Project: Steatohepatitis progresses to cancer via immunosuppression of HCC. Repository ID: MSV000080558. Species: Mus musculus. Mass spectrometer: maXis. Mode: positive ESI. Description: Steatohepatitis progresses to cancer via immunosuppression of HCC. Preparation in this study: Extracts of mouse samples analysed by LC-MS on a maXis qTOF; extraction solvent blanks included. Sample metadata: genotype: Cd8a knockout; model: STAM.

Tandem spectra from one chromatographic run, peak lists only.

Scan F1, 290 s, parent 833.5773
strong (>30%): 425.2889 389.2697 372.2621 371.2588 353.2476
medium (5-30%): 833.5706 431.2764 426.2904 407.2805 390.2721 373.2708 369.2438 355.2624 354.2508 335.2383 245.1539
weak (<5%): 831.5748 429.2625 423.2705 408.2827 406.2706 405.2675 391.2790 387.2540 374.2771 356.2728 351.2306 336.2448 317.2259 311.2021 299.2000 271.1704 259.1735 226.1680 225.1680 211.1524

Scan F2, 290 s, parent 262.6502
strong (>30%): 242.1355 233.1279 232.1264 224.1304 214.1207 170.0796
medium (5-30%): 255.2112 254.1694 253.8465 253.8007 251.1433 250.1410 244.1480 239.1095 236.1304 224.0159 223.1169 215.1183 211.1514 197.0474 193.9921 185.0898 176.0795 172.1202 167.0378 160.8158 159.1199 150.9347 147.1190 143.0845 121.1027

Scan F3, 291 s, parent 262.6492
strong (>30%): 261.1357 259.1450 251.1456 250.1334 242.1324 235.0878 233.1398 232.1211 224.1267 223.1132 222.1130 215.1241 215.0546 214.1135 205.1060 177.0873 176.0782 107.0858
medium (5-30%): 255.1423 241.1317 234.1134 230.0648 205.8017 204.9735 196.0902 193.0470 185.0499 183.0338 181.0551 178.1058 175.0683 174.0968 165.0978 152.0708 132.0891 109.0351

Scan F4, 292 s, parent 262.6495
strong (>30%): 254.1444 242.1342 233.1299 233.1113 232.1210 231.0902 224.1277 223.1335 206.1113 203.0583 166.0900
medium (5-30%): 260.1480 251.0222 241.1115 238.1738 237.0774 229.0980 221.0866 214.1139 213.1082 213.0264 199.0152 193.0363 185.1292 177.0248 172.1335 171.0852 170.0761 164.0388 163.0742 146.0704 138.0959 129.0749 119.0844 93.0688 81.0682

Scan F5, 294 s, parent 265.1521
strong (>30%): 263.1546 254.1557 241.1251 233.1298 232.1242 224.1279 207.0535
medium (5-30%): 261.1449 253.8421 253.1412 245.1380 244.1712 242.1351 237.1602 235.1025 225.1546 225.1309 215.1199 211.0606 206.1155 205.1174 198.1138 187.1088 187.0926 181.0872 167.0378 154.0669 148.0492 147.1154 143.0833 141.9570 136.9908 119.0843 117.0678 107.0854 94.0767

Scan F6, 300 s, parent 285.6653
strong (>30%): 272.1565 260.1445 251.1438 242.1337 233.1311 224.1238 215.1169 206.1148 81.0695
medium (5-30%): 274.1598 273.1532 267.2957 263.1486 242.1023 227.9631 227.1305 218.1242 214.0056 201.1233 197.1351 197.1073 193.1097 190.0945 185.0566 182.1000 179.1003 168.0822 161.1313 159.1196 153.0656 152.0876 148.0500 147.1202 145.0861

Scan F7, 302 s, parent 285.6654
strong (>30%): 260.1462 251.1430 242.1346 233.1310 224.1260 215.1205 206.1164
medium (5-30%): 272.1591 271.1326 263.1529 262.8287 261.1555 256.1552 254.1468 253.8702 251.1023 249.1845 245.1590 236.1445 229.0797 209.1177 207.1120 206.2046 203.1388 197.1037 189.0876 183.1057 179.0956 171.0377 159.1154 149.1339 145.1032 144.0607 85.0644

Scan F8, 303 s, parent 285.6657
strong (>30%): 272.1589 260.1472 254.1460 251.1418 242.1361 233.1294 224.1253
medium (5-30%): 283.1611 274.1595 272.1181 269.1516 269.1022 263.1512 262.8900 261.1483 254.1963 253.1406 252.1398 251.1857 245.1474 242.2474 236.1308 234.1365 233.2778 221.0681 215.1205 206.1171 203.1015 199.0718 197.1121 190.0975 121.0996 95.0868 85.0695 81.0686

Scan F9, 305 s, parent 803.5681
strong (>30%): 373.2744 359.2597 355.2657 341.2474
medium (5-30%): 803.5724 399.1930 393.2197 391.2808 377.2729 374.2731 360.2611 357.2716 356.2682 342.2527 337.2473 213.1633 195.1417 185.1347 161.1342 159.1149
weak (<5%): 801.5628 799.5698 475.8537 378.2749 377.2320 372.2599 338.2574 323.2406 247.1732 231.1364 223.1738 199.1449 187.1216 173.1336 171.1156 121.1018

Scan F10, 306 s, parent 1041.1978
strong (>30%): 837.5635 837.0599 836.5576 836.0452 632.9119 632.4186 373.2758 355.2618
medium (5-30%): 873.5355 855.5366 854.5273 853.5193 839.0771 838.0574 835.5506 835.0547 820.5392 820.4971 819.4989 633.9197 633.4168 623.9199 623.4277 466.2660 465.2565 463.2360 447.2412 445.2187 430.2303 429.2331 411.2235 391.2847 374.2737 371.2635 356.2677 355.2229

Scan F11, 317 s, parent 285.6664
strong (>30%): 233.1317 224.1260 215.1205
medium (5-30%): 274.1554 272.1551 263.1580 254.1522 251.1469 242.1382 235.1323 232.1217 225.7481 225.1280 215.1887 214.1194 207.8889 206.1136 203.1033 159.1154 133.1033
weak (<5%): 264.1559 258.9752 220.1191 215.0671 212.1024 209.1311 209.0552 197.0996 123.1187

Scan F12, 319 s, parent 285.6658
strong (>30%): 272.1569 263.1482 233.1308 224.1257 215.1196
medium (5-30%): 275.1451 274.1551 268.8281 267.2365 260.1462 254.2183 254.1431 251.1422 245.1438 242.1364 236.1385 234.1334 225.1290 218.1235 216.1251 214.1229 206.1161 205.0981 196.0943 194.0944 193.0439 190.0929 189.0872 181.0549 159.1198 119.0863 105.0674

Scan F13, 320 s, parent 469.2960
strong (>30%): 447.2437 446.7803 446.2793 437.2737 429.2322
medium (5-30%): 466.2552 465.2496 463.2281 457.7961 451.2460 449.2766 448.7829 448.2438 445.7746 445.2723 438.2809 437.7788 437.4812 436.7718 436.2767 431.2763 430.2343 427.2280 419.7552 419.2592 411.2204 410.2604 374.2837 373.2719 355.2639 249.1879 161.1342 159.1148 145.1018 135.1221 133.1029

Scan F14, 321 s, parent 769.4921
strong (>30%): 279.2328
medium (5-30%): 407.2791 391.2815 373.2757 355.2641 353.2491 280.2367
weak (<5%): 429.2597 411.2513 408.2865 392.2854 389.2679 374.2787 372.2654 371.2550 356.2673 354.2578 337.2517 335.2408 329.2555 301.2167 281.2441 277.2175 223.1719 209.1531 195.1400 177.1291 173.1325 171.1174 147.1191 145.1000 137.1342 123.1178 121.1026 95.0867 81.0695

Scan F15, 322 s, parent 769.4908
strong (>30%): 279.2324
medium (5-30%): 407.2790 391.2827 373.2750 355.2641 353.2479 280.2357 137.1335
weak (<5%): 408.2787 390.2708 389.2697 374.2748 371.2588 356.2658 354.2521 343.2607 337.2505 335.2397 301.2129 281.2383 261.2211 247.1715 223.1710 209.1551 195.1398 193.1233 191.1451 185.1345 173.1327 163.1127 161.1314 159.1176 133.1027 123.1171 95.0856 81.0705

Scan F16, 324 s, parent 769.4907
strong (>30%): 279.2328
medium (5-30%): 391.2832 389.2666 373.2732 371.2574 355.2631 353.2483 280.2354 137.1340
weak (<5%): 409.2903 407.2806 392.2951 390.2685 374.2786 372.2614 356.2694 354.2522 337.2497 301.2165 261.2247 241.1638 223.1679 209.1573 195.1424 191.1447 185.1338 175.1512 163.1126 161.1307 159.1200 151.1468 145.1049 123.1175 109.1001 95.0849 81.0706

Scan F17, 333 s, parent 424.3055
strong (>30%): 374.2819 373.2727 372.2621 371.2568 355.2623 353.2462
medium (5-30%): 422.2876 418.2515 417.7516 412.2293 409.1961 407.2574 405.2591 391.2705 389.2650 356.2622 335.2458 311.2026 275.1628 247.1693 241.1607 229.1663 227.1792 217.1611 197.1327 195.1450 183.1173 175.1151 161.1300 159.1144 147.1202 145.1017 143.0886 135.1177 133.0984 119.0853

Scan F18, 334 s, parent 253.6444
strong (>30%): 251.1444 242.1377 233.1310 224.1262 215.1215
medium (5-30%): 250.8274 250.0852 245.1941 245.1261 244.1333 239.1747 232.1270 231.8572 225.1219 224.2582 224.0821 221.0677 218.7739 216.1226 215.2474 207.0708 206.1183 176.0775 175.0712 171.0861 171.0376 169.0744 168.1276 158.1099 144.0939 130.0440 121.1004 82.0756

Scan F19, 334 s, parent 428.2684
strong (>30%): 428.2709 373.2758 355.2635
medium (5-30%): 426.3184 420.2636 419.7631 419.2618 411.2208 410.7570 410.2585 401.2599 393.2082 391.2849 374.2786 356.2695 355.2185 337.2480 261.1861 259.1672 247.1689 245.1549 213.1639 211.1477 185.1324 173.1341 161.1326 159.1169 147.1181 133.1028 121.1040
weak (<5%): 412.2247 395.2950 375.2798 229.1608 131.0868 119.0850

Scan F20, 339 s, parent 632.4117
strong (>30%): 632.4110 465.2520 355.2636
medium (5-30%): 623.9092 623.4120 614.9044 483.2642 466.2563 447.2419 437.2724 429.2285 411.2227 374.2816 373.2744 356.2668 337.2559 245.1555
weak (<5%): 624.4271 614.4103 484.2788 448.2481 430.2316 428.2714 412.2226 393.2089 357.2726 319.2435 273.1815 261.1844 247.1696 239.1833 227.1810 213.1642 185.1331 159.1154 145.0995

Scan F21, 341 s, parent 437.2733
strong (>30%): 356.2695 355.2635
medium (5-30%): 437.2794 435.2995 429.2112 428.7753 428.2004 427.1965 426.2664 426.1874 425.1943 422.2614 419.7712 411.2201 410.2675 410.1892 409.1805 407.1714 400.2329 399.7337 393.2336 391.2367 382.2252 373.2719 366.2521 353.1888 343.1760 335.1914 331.1216 306.1401 219.1709 199.1544 193.1215 160.0448 157.0979 131.0559

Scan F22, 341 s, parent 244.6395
strong (>30%): 242.1351 233.1308 224.1269
medium (5-30%): 215.1227 203.1056 185.1353 171.0786 170.0771
weak (<5%): 237.8340 233.1007 233.0661 233.0479 223.2169 207.1165 206.1164 203.0625 201.1612 199.0642 197.1035 196.0950 192.0949 187.1177 185.0488 178.0993 178.0665 169.0626 164.0733 159.1187 152.0658 146.1073 135.1213 134.0682 131.0876 94.0756 93.0770 81.0742

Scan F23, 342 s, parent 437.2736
strong (>30%): 356.2633 355.2623
medium (5-30%): 437.2758 435.2819 429.2223 427.1939 423.1655 411.2196 409.7528 409.1786 407.1638 403.2497 400.2293 399.7257 390.2947 373.2700 367.1468 362.4472 357.2684 353.1968 337.2646 334.1618 317.1771 306.7908 275.2039 262.1438 235.0249 210.1482 199.1454 185.1366 161.1357 155.0941 139.0491 133.0992 121.0375 111.0411

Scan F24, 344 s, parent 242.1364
strong (>30%): 242.1381 233.1308 224.1242
medium (5-30%): 225.1255 223.0944 215.0249 214.8321 213.0823 199.0638 197.1019 196.0894 179.0015 169.1010 169.0715 163.0311 152.0665 135.0399 134.0592 109.0927 107.0842 83.0787
weak (<5%): 231.0769 225.1664 214.1778 211.1222 207.0448 203.1396 201.0977 194.1580 175.0286 167.0488 159.1190 148.9722 141.0715 95.0834

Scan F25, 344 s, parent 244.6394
strong (>30%): 242.1367 233.1314 224.1253
medium (5-30%): 241.0813 226.1308 215.1218 206.1123 196.0956 184.0903 174.1021 170.0809 157.0668 93.0697 81.0700
weak (<5%): 243.1309 239.1008 233.2721 231.1143 225.1266 192.0914 191.0995 187.0916 182.0808 178.0734 177.0892 174.0764 168.0880 155.0871 143.0852

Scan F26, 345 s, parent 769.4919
strong (>30%): 373.2739 355.2641
medium (5-30%): 391.2864 374.2775 357.2768 356.2676 337.2528 279.2335
weak (<5%): 375.2806 363.2250 360.2092 359.2334 342.1931 280.2389 279.1328 261.1877 259.1694 247.1602 237.1706 227.1800 227.1432 225.1635 215.1844 213.1641 211.1491 199.1505 185.1692 185.1358 175.1532 173.1324 161.1297 147.1164 146.1157 145.1024 142.9695 137.1327

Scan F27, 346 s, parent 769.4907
strong (>30%): 373.2749 357.2789 355.2644
medium (5-30%): 391.2853 375.2850 374.2787 359.2216 358.2855 356.2658 337.2508 279.2319
weak (<5%): 769.4937 392.2882 376.2972 359.2871 358.1708 338.2585 319.2468 313.2149 280.2357 261.1899 254.2002 247.1712 245.1544 243.2104 227.1848 227.1399 215.1796 213.1642 199.1490 195.1413 189.1618 175.1482 161.1333 147.1187 135.1174

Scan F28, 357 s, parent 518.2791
strong (>30%): 495.2610 467.2682 449.2585 431.2483
medium (5-30%): 518.2813 516.3658 516.3339 515.3749 515.3459 515.2986 515.2589 503.3096 499.2639 496.2658 493.2485 485.2906 477.2422 468.2738 465.2539 450.2537 432.2517 429.2305 419.2268 413.2345 412.2292 395.2164 391.2189 315.2031 296.2108 225.1302 219.1771 209.1350 184.0754 175.9283 133.0902 125.0576

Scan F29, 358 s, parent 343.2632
strong (>30%): 343.2623
medium (5-30%): 341.2177 341.1681 325.2438 313.2027 312.1847 306.8427 297.2029 261.1866 247.1718 230.0673 227.1628 221.1508 219.1377 217.1640 215.1731 199.1489 187.1510 181.1296 175.1382 173.1346 165.0980 158.0990 157.0980 150.1008 149.1290 147.1184 141.9727 141.0920 135.1185 134.0958 133.0971 120.0808 108.0918 107.0863 95.0863

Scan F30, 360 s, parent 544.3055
strong (>30%): 544.3027 162.1133
medium (5-30%): 542.3845 542.3370 541.3016 506.3380 485.2281 341.1906 279.2377 201.1676 163.1168 149.0619
weak (<5%): 542.2859 541.3715 534.8346 529.3105 527.3348 524.3798 524.3265 496.3179 487.3324 479.3793 383.1999 358.2059 356.1707 294.1650 287.1115 280.2372 279.1660 210.1340 206.1599 181.1014 175.1088 161.8082 151.1457 145.1019

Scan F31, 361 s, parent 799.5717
strong (>30%): 413.2656 392.2903 391.2831 390.2714 389.2710 373.2728 372.2595 371.2607 357.2779 355.2628 353.2446
medium (5-30%): 799.5735 783.5646 467.2368 465.2566 414.2775 411.2437 410.2902 409.2905 407.2802 407.2134 390.2223 375.2907 374.2826 358.2843 356.2902 356.2694 337.2518 336.2438 335.2294 258.2279 175.1107 159.1166 158.0863 147.1149 86.0958

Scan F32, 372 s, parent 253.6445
strong (>30%): 242.1335 236.2013 233.1308 224.1246 215.1252 208.1696
medium (5-30%): 245.1365 240.1214 237.2015 237.1638 237.1203 229.1986 224.2350 221.1401 219.0619 215.0555 210.2283 207.2008 207.0905 205.1216 201.1016 191.1037 184.1226 181.1010 151.1191 146.0934 141.0579 139.0559 131.0841 120.0509 97.1032 95.0876 81.0684

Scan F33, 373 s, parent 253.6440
strong (>30%): 245.1419 233.1304 224.1258 215.1205
medium (5-30%): 244.1258 237.1914 235.1162 233.1019 232.1233 229.8252 227.1739 224.0802 223.7754 223.2195 208.1704 206.1026 202.1324 201.0863 197.1326 196.0921 193.1272 188.0982 187.0678 177.0883 175.0277 172.0921 169.0701 151.0456 150.0804 118.0755 105.0708 96.0905

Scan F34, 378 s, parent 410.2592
strong (>30%): 410.2624 391.2871 374.2769 373.2730 355.2619 309.2566
medium (5-30%): 408.7543 408.2832 401.7584 401.2448 395.2932 393.2108 392.7596 392.2854 392.2445 378.2440 367.3037 356.2636 337.2501 322.8616 310.2658 256.2047 247.1685 227.1750 215.1795 199.1429 194.0589 185.1365 171.1163 161.1339 159.1164 149.1350 149.0964 146.1070 135.1159 119.0824

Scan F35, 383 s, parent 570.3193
strong (>30%): 570.3199 162.1128
medium (5-30%): 511.2461 367.2031 163.1166
weak (<5%): 567.4051 567.3282 561.7405 555.2949 550.2784 532.3341 524.2943 513.2363 512.2672 512.2455 511.3244 496.7574 445.9864 444.3309 429.7516 409.2132 391.2874 374.2201 363.7108 355.2600 338.2100 262.1215 259.1760 257.2313 248.1995 247.0549 164.0448 121.0561 108.0974 103.0383 81.0684

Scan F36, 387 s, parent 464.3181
strong (>30%): 464.3194 462.3343
medium (5-30%): 462.2632 461.3088 461.2065 454.2696 449.3261 448.3173 447.2397 446.3165 445.2873 444.3246 427.3259 416.3152 408.2558 365.3454 347.2215 328.1856 320.2232 308.1634 283.2074 254.2247 237.1646 229.1631 213.1467 204.1846 185.1326 172.0786 159.1185 149.0936 147.1222 133.1024 129.0776 125.0149 92.0534 75.0254

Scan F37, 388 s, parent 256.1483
strong (>30%): 233.1315 224.1253
medium (5-30%): 245.1369 242.1393 235.1287 234.1413 233.0473 232.1252 232.0959 226.8918 225.1325 223.1118 215.1239 213.0929 206.1362 205.1002 197.1316 197.1081 195.1410 195.0790 189.1910 189.1110 187.1072 185.1400 183.0854 175.1832 172.8329 170.0751 161.0723 159.1252 157.0696 157.0162 145.1051 137.0691 129.0097 93.0757

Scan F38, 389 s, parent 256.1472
strong (>30%): 245.1416 233.1331 224.1250 206.1178
medium (5-30%): 248.7266 244.1712 241.1209 238.1400 234.1284 225.1326 215.1840 215.1180 215.0501 214.1112 196.0990 192.0772 183.0818 179.1080 166.0179 163.0682 159.1137 157.1335 157.0706 151.1233 150.9402 123.1156 105.0700 101.0220 99.0840 96.0917 91.0535 84.0784

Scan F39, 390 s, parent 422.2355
strong (>30%): 422.2397
medium (5-30%): 420.3482 406.2573 405.1795 404.2243 403.3265 402.3044 402.2652 393.2070 386.2563 384.2952 373.3211 362.2040 357.2437 356.2060 343.3309 321.2204 317.1953 300.2282 255.2124 254.2013 218.1878 191.1784 154.0366 149.1336 147.1214 139.0214 135.1104 134.0624 131.0854 121.1023 99.0853 95.0898 86.0976 81.0711 79.0547

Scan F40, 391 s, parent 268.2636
strong (>30%): 268.2675
medium (5-30%): 261.1492 258.1445 255.0965 253.1965 252.1530 251.2525 245.0837 239.2600 239.1493 238.2512 227.0733 226.2370 220.1295 214.2368 214.0766 212.0670 207.9484 205.1032 196.9837 189.1594 173.1326 159.0806 158.0838 157.1005 155.1046 150.1024 144.0701 135.1203 127.0746 121.1015 118.0208 111.1197 93.0662 85.1011 79.0539
